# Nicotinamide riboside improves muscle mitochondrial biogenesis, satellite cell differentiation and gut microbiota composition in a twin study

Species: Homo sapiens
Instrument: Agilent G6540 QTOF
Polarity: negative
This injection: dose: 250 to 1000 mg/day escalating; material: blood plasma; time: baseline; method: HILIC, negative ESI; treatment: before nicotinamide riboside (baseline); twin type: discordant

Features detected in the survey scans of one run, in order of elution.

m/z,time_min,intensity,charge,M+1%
498.992,2.94,7.9e2,-,-
370.992,2.94,7.8e2,-,-
681.003,2.94,7.7e2,-,-
472.995,2.95,9.4e2,-,-
528.991,2.95,9.1e2,-,-
497.000,2.95,9.0e2,-,-
426.989,2.95,8.8e2,-,-
570.996,2.95,8.1e2,-,-
760.999,2.95,7.9e2,-,-
839.008,2.95,7.7e2,-,-
344.988,2.96,9.8e2,-,-
362.989,2.96,9.1e2,-,-
538.997,2.96,9.1e2,-,-
713.001,2.96,8.6e2,-,-
372.991,2.96,8.2e2,-,-
602.993,2.96,8.2e2,-,-
336.989,2.96,8.1e2,-,-
542.999,2.96,7.8e2,-,-
394.993,2.97,1.1e3,-,-
487.001,2.97,8.9e2,-,-
130.993,2.97,8.7e2,-,-
546.998,2.97,8.5e2,-,-
476.984,2.97,8.3e2,-,-
591.003,2.97,8.3e2,-,-
368.994,2.97,8.3e2,-,-
813.006,2.97,8.1e2,-,-
512.996,2.97,8.0e2,-,-
266.989,2.98,8.2e2,-,-
424.994,2.98,8.1e2,-,-
390.995,2.99,1.1e3,-,-
739.006,2.99,8.9e2,-,-
380.997,2.99,8.8e2,-,-
242.987,2.99,7.8e2,-,-
683.003,2.99,7.8e2,-,-
641.007,2.99,7.7e2,-,-
318.989,3.00,1.0e3,-,-
438.994,3.00,1.0e3,-,-
478.995,3.00,1.0e3,-,-
338.994,3.00,8.7e2,-,-
352.990,3.00,8.6e2,-,-
